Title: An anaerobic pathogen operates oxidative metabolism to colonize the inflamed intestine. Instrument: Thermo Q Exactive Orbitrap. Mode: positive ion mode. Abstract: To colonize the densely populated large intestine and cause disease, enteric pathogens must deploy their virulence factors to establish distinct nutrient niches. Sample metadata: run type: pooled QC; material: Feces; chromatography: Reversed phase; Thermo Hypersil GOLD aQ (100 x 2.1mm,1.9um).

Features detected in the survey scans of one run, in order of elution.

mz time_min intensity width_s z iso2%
253.118 4.45 2.6e6 6 - -
408.253 4.45 4.3e5 6 - -
320.182 4.45 3.3e5 6 - -
301.151 4.45 3.2e5 6 - -
317.182 4.48 1.1e6 6 - -
407.193 4.48 8.4e5 6 - -
359.229 4.48 4.0e5 6 - -
466.230 4.48 4.0e5 6 - -
300.192 4.48 3.2e5 9 - -
390.204 4.50 2.0e6 9 - -
267.170 4.50 1.5e6 6 - -
337.198 4.50 1.5e6 4 - -
331.198 4.50 8.8e5 6 - -
271.177 4.50 7.6e5 6 - -
344.145 4.50 7.3e5 6 - -
307.096 4.50 5.3e5 6 - -
260.161 4.50 3.6e5 9 - -
280.129 4.53 1.8e6 6 - -
226.071 4.55 1.4e6 6 - -
151.039 4.55 1.1e6 6 - -
218.139 4.55 6.7e5 6 - -
323.183 4.55 6.5e5 6 - -
396.140 4.55 6.0e5 4 - -
372.722 4.55 5.0e5 6 - -
143.107 4.55 4.8e5 6 - -
365.146 4.55 4.3e5 6 - -
247.108 4.55 3.5e5 4 - -
99.055 4.55 3.1e5 527 - -
419.177 4.55 3.0e5 13 1 -
304.187 4.58 1.3e6 4 - -
265.669 4.58 1.2e6 4 - -
409.187 4.58 9.6e5 4 1 5
408.114 4.58 6.1e5 4 - -
389.203 4.58 6.0e5 7 - -
318.166 4.58 5.9e5 10 1 -
290.171 4.58 5.3e5 8 - -
181.050 4.58 4.9e5 4 - -
81.521 4.58 4.2e5 109 - -
491.199 4.58 3.4e5 6 - -
256.175 4.60 2.2e6 4 - -
